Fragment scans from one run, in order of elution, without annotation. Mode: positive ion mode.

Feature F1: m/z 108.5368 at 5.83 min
87.005 ... 236
89.827 ... 46
96.010 ... 242
97.514 ... 252
98.513 ... 999
98.583 ... 75
99.533 ... 197

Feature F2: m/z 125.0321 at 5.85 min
84.968 ... 236
87.944 ... 636
90.020 ... 999
92.886 ... 509
107.058 ... 672
125.031 ... 835

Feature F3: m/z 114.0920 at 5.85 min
113.152 ... 110
113.853 ... 37
114.090 ... 999
114.119 ... 65
114.153 ... 107

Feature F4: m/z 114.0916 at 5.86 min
106.778 ... 146
114.094 ... 999

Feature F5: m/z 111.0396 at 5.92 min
85.519 ... 574
87.003 ... 634
87.237 ... 200
89.509 ... 599
90.526 ... 460
90.539 ... 495
96.322 ... 52
98.510 ... 981
99.014 ... 434
99.532 ... 999

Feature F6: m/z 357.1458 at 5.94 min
93.067 ... 655
151.071 ... 477
213.142 ... 488
217.143 ... 599
217.175 ... 433
220.976 ... 721
245.259 ... 566
262.185 ... 433
263.232 ... 599
295.184 ... 544
313.071 ... 544
316.068 ... 377
326.318 ... 344
331.216 ... 488
332.926 ... 666
338.280 ... 400
339.319 ... 189
355.293 ... 433
357.146 ... 999

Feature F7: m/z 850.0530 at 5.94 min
184.067 ... 297
231.183 ... 240
247.206 ... 308
317.214 ... 234
319.925 ... 331
357.155 ... 571
385.168 ... 320
413.189 ... 303
419.000 ... 285
443.139 ... 331
478.088 ... 223
499.206 ... 228
523.316 ... 223
557.274 ... 297
570.145 ... 285
583.970 ... 240
610.160 ... 251
619.016 ... 251
657.401 ... 234
661.107 ... 223
675.990 ... 234
728.999 ... 268
754.936 ... 314
776.211 ... 331
782.449 ... 228
805.352 ... 263
807.986 ... 999
808.983 ... 240

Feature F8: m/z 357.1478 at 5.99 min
93.885 ... 104
95.020 ... 410
98.049 ... 380
105.039 ... 313
203.131 ... 462
220.929 ... 313
248.956 ... 216
261.066 ... 373
282.281 ... 306
288.916 ... 336
291.208 ... 291
323.226 ... 291
331.133 ... 306
332.199 ... 268
337.275 ... 298
338.920 ... 365
341.189 ... 194
355.251 ... 261
357.145 ... 999

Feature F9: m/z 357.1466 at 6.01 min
110.107 ... 540
213.125 ... 572
257.136 ... 250
267.988 ... 362
282.281 ... 274
288.943 ... 322
299.232 ... 314
304.208 ... 48
311.010 ... 306
331.213 ... 403
333.315 ... 330
355.147 ... 218
357.145 ... 999

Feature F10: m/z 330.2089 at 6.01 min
83.087 ... 570
149.059 ... 999
199.130 ... 366
208.894 ... 338
209.064 ... 352
217.154 ... 520
231.223 ... 253
235.874 ... 359
243.075 ... 366
255.088 ... 232
284.785 ... 169
301.085 ... 310
313.188 ... 464

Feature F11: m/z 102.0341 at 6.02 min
76.723 ... 52
79.018 ... 999
88.025 ... 698
88.130 ... 121
88.203 ... 138
90.524 ... 646
91.522 ... 500
95.165 ... 155
97.030 ... 491
99.530 ... 413

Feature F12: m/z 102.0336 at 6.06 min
79.017 ... 492
88.030 ... 529
97.030 ... 999

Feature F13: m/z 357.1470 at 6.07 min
97.012 ... 329
163.076 ... 329
198.917 ... 297
257.162 ... 348
296.949 ... 259
331.224 ... 114
337.980 ... 183
339.227 ... 247
339.282 ... 278
340.257 ... 322
350.085 ... 190
355.279 ... 259
357.151 ... 999

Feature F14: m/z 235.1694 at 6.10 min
169.954 ... 111
179.111 ... 105
180.108 ... 103
193.056 ... 80
213.017 ... 90
235.167 ... 999

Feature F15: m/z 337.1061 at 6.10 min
82.946 ... 298
224.942 ... 311
256.022 ... 324
263.084 ... 311
270.977 ... 357
276.982 ... 430
297.148 ... 139
302.269 ... 423
303.300 ... 212
318.231 ... 337
319.289 ... 265
337.104 ... 999

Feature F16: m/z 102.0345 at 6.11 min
79.015 ... 514
88.024 ... 506
88.532 ... 250
90.526 ... 563
97.030 ... 892
97.532 ... 599
99.530 ... 999

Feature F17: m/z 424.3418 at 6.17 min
85.026 ... 67
137.094 ... 77
162.122 ... 68
163.004 ... 55
175.159 ... 61
216.908 ... 85
273.184 ... 59
282.856 ... 55
288.921 ... 78
322.308 ... 999
322.844 ... 77
323.314 ... 224
333.797 ... 72
338.104 ... 59
361.196 ... 61
363.235 ... 53
363.944 ... 64
377.231 ... 85
381.156 ... 67
384.193 ... 56
390.842 ... 60
392.266 ... 53
399.182 ... 85
405.170 ... 55
407.165 ... 70
407.318 ... 60
414.665 ... 87
424.341 ... 656

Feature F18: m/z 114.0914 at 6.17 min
114.091 ... 999
114.220 ... 130
114.388 ... 232

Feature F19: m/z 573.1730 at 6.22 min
83.053 ... 227
195.036 ... 220
203.953 ... 179
229.154 ... 168
233.078 ... 216
245.138 ... 168
320.968 ... 153
321.124 ... 130
323.219 ... 183
323.355 ... 119
369.246 ... 179
381.086 ... 246
385.266 ... 130
393.373 ... 149
401.932 ... 186
413.193 ... 145
414.884 ... 130
434.121 ... 134
435.020 ... 220
451.142 ... 220
457.213 ... 186
461.179 ... 168
486.088 ... 168
496.474 ... 265
509.905 ... 119
547.035 ... 160
571.252 ... 145
573.177 ... 999

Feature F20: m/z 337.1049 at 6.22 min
80.950 ... 631
172.060 ... 543
189.113 ... 421
212.869 ... 158
227.064 ... 464
263.203 ... 350
279.048 ... 315
283.144 ... 447
295.099 ... 508
302.995 ... 438
314.201 ... 491
334.673 ... 140
335.197 ... 570
337.107 ... 999

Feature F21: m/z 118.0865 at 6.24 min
85.890 ... 140
100.025 ... 142
118.085 ... 999

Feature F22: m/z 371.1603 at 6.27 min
144.952 ... 97
235.175 ... 254
254.215 ... 264
261.114 ... 254
268.265 ... 435
334.161 ... 130
348.821 ... 194
351.172 ... 153
353.261 ... 208
362.842 ... 51
371.165 ... 999

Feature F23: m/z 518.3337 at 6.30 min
89.072 ... 402
134.089 ... 305
181.158 ... 318
227.133 ... 253
279.210 ... 298
315.235 ... 305
331.973 ... 266
343.278 ... 396
349.984 ... 324
365.136 ... 389
371.170 ... 324
389.162 ... 357
421.356 ... 999
423.353 ... 298
435.099 ... 246
438.314 ... 311
438.387 ... 753
439.376 ... 234
440.373 ... 246
454.938 ... 227
460.194 ... 350
483.139 ... 240
484.324 ... 285
485.195 ... 279
498.482 ... 272
500.980 ... 246
503.207 ... 266
507.495 ... 350

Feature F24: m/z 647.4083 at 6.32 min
109.104 ... 190
110.078 ... 173
123.117 ... 154
135.118 ... 144
144.018 ... 154
145.062 ... 281
147.121 ... 200
149.096 ... 149
165.130 ... 132
173.068 ... 154
179.052 ... 132
187.144 ... 213
195.086 ... 125
207.137 ... 137
224.096 ... 132
247.168 ... 125
289.254 ... 130
305.158 ... 151
350.196 ... 125
350.222 ... 125
357.221 ... 127
371.153 ... 144
395.315 ... 144
407.358 ... 127
418.422 ... 132
510.341 ... 125
609.365 ... 134
647.405 ... 999

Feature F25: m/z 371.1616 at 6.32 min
189.014 ... 124
211.977 ... 30
220.941 ... 132
221.799 ... 149
245.194 ... 88
268.262 ... 113
311.164 ... 91
327.202 ... 124
328.210 ... 163
348.213 ... 130
355.296 ... 77
356.290 ... 121
366.204 ... 144
368.704 ... 75
371.161 ... 999

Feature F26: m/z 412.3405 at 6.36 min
115.091 ... 197
144.099 ... 166
159.079 ... 320
163.176 ... 280
165.094 ... 149
194.013 ... 250
203.114 ... 223
226.950 ... 210
233.225 ... 254
262.008 ... 202
269.254 ... 294
279.098 ... 149
288.906 ... 145
289.207 ... 272
295.256 ... 228
297.806 ... 210
315.288 ... 210
334.303 ... 267
343.223 ... 180
353.269 ... 517
369.174 ... 136
369.270 ... 145
371.155 ... 210
372.171 ... 206
387.172 ... 184
395.130 ... 162
410.196 ... 88
412.342 ... 999

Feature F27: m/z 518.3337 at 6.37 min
83.020 ... 369
133.084 ... 409
139.115 ... 315
144.085 ... 523
178.054 ... 248
225.136 ... 309
239.146 ... 228
271.266 ... 275
279.214 ... 389
283.254 ... 369
301.675 ... 335
337.268 ... 396
339.396 ... 235
371.163 ... 288
402.195 ... 288
402.383 ... 261
419.179 ... 355
421.354 ... 999
421.412 ... 288
423.345 ... 335
438.379 ... 349
438.448 ... 342
472.783 ... 335
487.067 ... 349
497.409 ... 302
503.243 ... 248
507.500 ... 342
518.330 ... 241

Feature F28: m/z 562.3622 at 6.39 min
103.038 ... 474
133.088 ... 677
163.110 ... 432
171.146 ... 466
188.133 ... 525
227.133 ... 457
241.161 ... 491
263.152 ... 491
285.007 ... 525
291.202 ... 415
303.068 ... 423
310.194 ... 525
311.203 ... 517
311.694 ... 423
346.261 ... 500
361.242 ... 440
372.167 ... 466
378.108 ... 483
421.335 ... 517
464.738 ... 406
465.382 ... 999
466.385 ... 466
482.400 ... 804
482.493 ... 500
483.400 ... 432
484.779 ... 398
541.947 ... 517
555.680 ... 533

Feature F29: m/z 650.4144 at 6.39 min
133.088 ... 435
175.041 ... 346
181.086 ... 352
183.208 ... 288
211.112 ... 295
213.110 ... 307
239.146 ... 340
268.171 ... 352
274.181 ... 333
327.198 ... 307
349.200 ... 307
351.176 ... 256
405.867 ... 275
419.175 ... 275
439.364 ... 256
455.362 ... 269
459.111 ... 263
497.024 ... 269
523.184 ... 282
552.157 ... 256
554.439 ... 288
566.681 ... 275
570.462 ... 999
572.467 ... 275
583.289 ... 301
631.398 ... 314
647.409 ... 301
648.431 ... 333

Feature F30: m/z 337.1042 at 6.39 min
93.030 ... 504
127.118 ... 449
216.818 ... 229
219.958 ... 348
238.974 ... 412
254.063 ... 440
258.036 ... 376
282.957 ... 339
303.189 ... 431
305.965 ... 586
318.104 ... 110
318.927 ... 348
335.212 ... 321
337.102 ... 999

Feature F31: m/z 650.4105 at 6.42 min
89.060 ... 297
117.096 ... 455
145.057 ... 354
165.035 ... 291
179.106 ... 253
199.113 ... 285
205.161 ... 443
228.234 ... 234
281.180 ... 297
327.947 ... 266
337.102 ... 266
337.147 ... 303
365.140 ... 240
371.167 ... 285
422.911 ... 417
438.935 ... 247
444.990 ... 303
517.253 ... 341
525.091 ... 228
532.070 ... 303
553.418 ... 493
554.425 ... 405
565.872 ... 297
570.448 ... 999
571.458 ... 544
572.450 ... 285
630.170 ... 329
637.377 ... 316

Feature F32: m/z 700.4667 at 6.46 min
109.104 ... 518
111.068 ... 508
113.057 ... 455
134.089 ... 535
171.065 ... 490
177.108 ... 375
221.142 ... 616
271.154 ... 526
288.960 ... 580
291.232 ... 482
293.237 ... 428
318.994 ... 508
325.923 ... 410
355.161 ... 401
365.144 ... 375
372.155 ... 999
389.162 ... 348
455.120 ... 571
513.354 ... 366
563.307 ... 375
583.283 ... 357
601.460 ... 384
607.423 ... 348
619.427 ... 366
681.367 ... 348
691.947 ... 490
698.426 ... 419
700.460 ... 455

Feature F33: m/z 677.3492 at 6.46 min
89.060 ... 252
90.977 ... 247
133.082 ... 276
147.080 ... 271
177.114 ... 446
233.152 ... 291
241.179 ... 242
270.856 ... 223
278.012 ... 223
292.230 ... 238
341.248 ... 247
343.171 ... 223
363.148 ... 320
382.780 ... 247
404.291 ... 286
431.300 ... 262
434.315 ... 252
476.897 ... 291
519.339 ... 257
598.383 ... 233
599.414 ... 228
626.452 ... 238
629.262 ... 262
658.436 ... 247
669.957 ... 335
674.500 ... 514
675.497 ... 335
677.356 ... 999

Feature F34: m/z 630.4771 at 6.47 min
113.135 ... 491
133.085 ... 999
155.184 ... 508
159.119 ... 516
179.072 ... 573
201.155 ... 385
221.136 ... 467
225.160 ... 311
254.146 ... 385
286.132 ... 475
291.232 ... 319
321.242 ... 475
344.207 ... 369
347.216 ... 336
397.257 ... 467
412.890 ... 328
423.296 ... 491
461.171 ... 426
531.391 ... 352
548.352 ... 377
570.193 ... 319
575.250 ... 319
611.374 ... 336
613.440 ... 655
613.489 ... 475
623.848 ... 426
625.901 ... 360
630.486 ... 819

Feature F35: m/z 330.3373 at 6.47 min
92.057 ... 453
149.064 ... 118
153.165 ... 294
194.057 ... 50
200.952 ... 395
212.846 ... 403
230.878 ... 361
239.241 ... 453
257.137 ... 437
295.318 ... 395
309.022 ... 453
312.324 ... 588
313.275 ... 520
330.333 ... 999

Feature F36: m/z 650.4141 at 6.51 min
89.057 ... 380
125.095 ... 539
133.082 ... 919
224.144 ... 504
328.289 ... 433
333.220 ... 362
352.753 ... 583
371.228 ... 371
389.335 ... 362
409.814 ... 495
452.994 ... 433
464.927 ... 699
485.533 ... 407
550.430 ... 486
553.424 ... 849
567.808 ... 398
570.456 ... 999
571.453 ... 407
587.377 ... 380
589.301 ... 433
595.373 ... 495
601.734 ... 477
606.195 ... 504
606.532 ... 601
617.129 ... 548
647.343 ... 371
647.383 ... 442
647.935 ... 380

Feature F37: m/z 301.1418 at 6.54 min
93.074 ... 565
247.243 ... 999
250.936 ... 710
274.023 ... 898
283.179 ... 826
283.268 ... 463
283.987 ... 652
284.980 ... 796
285.232 ... 550
299.149 ... 898

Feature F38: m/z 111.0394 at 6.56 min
87.001 ... 785
88.020 ... 742
95.898 ... 928
97.032 ... 899
105.013 ... 557
111.041 ... 999

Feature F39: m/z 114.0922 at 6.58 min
114.092 ... 999
114.123 ... 196

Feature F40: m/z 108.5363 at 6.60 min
87.007 ... 377
97.513 ... 358
98.514 ... 999
100.288 ... 260

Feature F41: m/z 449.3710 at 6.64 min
80.954 ... 641
126.055 ... 745
155.100 ... 999
169.007 ... 775
187.030 ... 984
188.962 ... 775
205.190 ... 984
221.047 ... 835
231.132 ... 671
274.902 ... 492
311.901 ... 775
323.259 ... 850
324.342 ... 447
335.194 ... 850
337.239 ... 447
346.298 ... 671
364.256 ... 403
391.196 ... 865
391.365 ... 850
393.346 ... 686
394.139 ... 611
396.728 ... 910
397.239 ... 447
429.227 ... 597
437.874 ... 775
447.296 ... 298

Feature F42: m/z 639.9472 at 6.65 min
133.088 ... 734
135.090 ... 578
137.131 ... 686
168.037 ... 638
168.107 ... 975
177.103 ... 602
211.139 ... 457
221.136 ... 493
227.124 ... 445
243.122 ... 529
337.113 ... 602
372.171 ... 506
379.780 ... 999
383.991 ... 626
391.192 ... 565
407.210 ... 481
421.188 ... 782
431.057 ... 590
436.344 ... 746
438.223 ... 602
442.796 ... 698
444.244 ... 638
505.024 ... 506
524.335 ... 493
530.828 ... 915
540.818 ... 457
621.398 ... 517
630.904 ... 602

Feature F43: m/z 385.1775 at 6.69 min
125.133 ... 295
216.019 ... 346
275.195 ... 301
283.256 ... 448
284.259 ... 288
284.782 ... 109
343.211 ... 230
352.253 ... 179
366.307 ... 256
369.201 ... 218
371.232 ... 378
385.178 ... 999

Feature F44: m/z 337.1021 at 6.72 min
97.992 ... 484
151.093 ... 538
162.935 ... 54
163.154 ... 123
163.942 ... 115
176.136 ... 392
189.165 ... 515
229.193 ... 392
233.064 ... 307
245.228 ... 292
293.036 ... 115
318.256 ... 246
319.310 ... 438
320.886 ... 330
337.104 ... 999

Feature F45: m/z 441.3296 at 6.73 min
85.104 ... 306
89.060 ... 999
102.064 ... 368
113.130 ... 562
127.146 ... 362
133.084 ... 812
140.068 ... 306
199.121 ... 406
209.049 ... 306
223.160 ... 325
232.124 ... 368
243.151 ... 375
257.245 ... 612
265.168 ... 718
295.694 ... 556
314.244 ... 468
333.188 ... 312
340.201 ... 693
343.296 ... 362
348.714 ... 312
349.222 ... 356
351.200 ... 412
383.185 ... 400
424.311 ... 418
432.805 ... 524
433.318 ... 381
434.307 ... 331
435.302 ... 381

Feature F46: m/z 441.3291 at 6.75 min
89.062 ... 536
98.102 ... 376
124.081 ... 424
131.068 ... 400
140.073 ... 488
143.082 ... 496
175.098 ... 384
177.111 ... 879
219.186 ... 392
221.142 ... 567
243.153 ... 456
254.146 ... 440
264.117 ... 424
283.164 ... 488
296.679 ... 368
332.212 ... 655
340.209 ... 879
341.222 ... 687
349.208 ... 440
351.200 ... 999
353.280 ... 496
373.188 ... 376
403.192 ... 431
424.322 ... 416
432.883 ... 607
433.815 ... 424
435.298 ... 456
439.280 ... 576

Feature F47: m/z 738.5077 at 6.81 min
90.977 ... 615
183.092 ... 523
217.069 ... 662
275.103 ... 581
322.930 ... 500
339.913 ... 418
388.880 ... 441
436.332 ... 534
460.774 ... 639
479.350 ... 406
496.833 ... 441
535.377 ... 418
543.100 ... 557
544.092 ... 418
569.671 ... 372
588.080 ... 569
622.990 ... 430
635.386 ... 476
670.746 ... 453
671.282 ... 894
677.213 ... 430
707.460 ... 476
734.590 ... 674
735.563 ... 650
736.361 ... 383
736.512 ... 453
736.555 ... 441
738.514 ... 999

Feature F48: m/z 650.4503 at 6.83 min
102.072 ... 82
133.060 ... 58
133.086 ... 63
149.069 ... 75
209.150 ... 72
243.131 ... 62
245.116 ... 72
286.173 ... 84
363.255 ... 55
367.194 ... 67
377.019 ... 72
384.833 ... 50
385.172 ... 57
419.069 ... 71
441.199 ... 71
443.080 ... 55
449.114 ... 54
495.743 ... 54
509.430 ... 58
563.977 ... 62
581.786 ... 60
603.212 ... 65
615.480 ... 51
617.222 ... 66
647.513 ... 69
648.436 ... 65
648.674 ... 69
650.453 ... 999

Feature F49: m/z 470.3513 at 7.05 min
89.061 ... 752
99.115 ... 254
102.066 ... 216
117.094 ... 225
133.086 ... 688
177.116 ... 631
178.891 ... 266
199.129 ... 342
221.151 ... 238
232.130 ... 311
235.816 ... 241
257.191 ... 374
265.156 ... 352
265.197 ... 279
315.289 ... 349
318.696 ... 260
343.765 ... 219
362.223 ... 853
362.721 ... 225
370.739 ... 431
371.244 ... 361
371.730 ... 225
373.215 ... 698
439.735 ... 219
461.833 ... 999
462.338 ... 904
462.835 ... 701
464.316 ... 514

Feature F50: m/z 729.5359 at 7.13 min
132.982 ... 338
133.087 ... 548
133.108 ... 328
139.145 ... 301
151.115 ... 306
169.201 ... 387
177.111 ... 285
179.027 ... 295
180.138 ... 285
187.141 ... 328
221.134 ... 279
225.166 ... 285
239.155 ... 301
255.234 ... 269
265.162 ... 575
271.262 ... 269
283.184 ... 596
309.186 ... 457
350.863 ... 279
371.213 ... 285
381.141 ... 274
535.418 ... 274
547.352 ... 295
596.867 ... 269
641.494 ... 354
664.423 ... 333
708.481 ... 269
729.543 ... 999

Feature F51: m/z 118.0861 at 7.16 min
101.024 ... 298
118.088 ... 999

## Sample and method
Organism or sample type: Homo sapiens
Acquired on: maXis
Method: C18 positive ESI, maXis Q-TOF
Treatment: no beauty products
Material: skin swab, Armpit
Clinical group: healthy
Time: week 1.5
Data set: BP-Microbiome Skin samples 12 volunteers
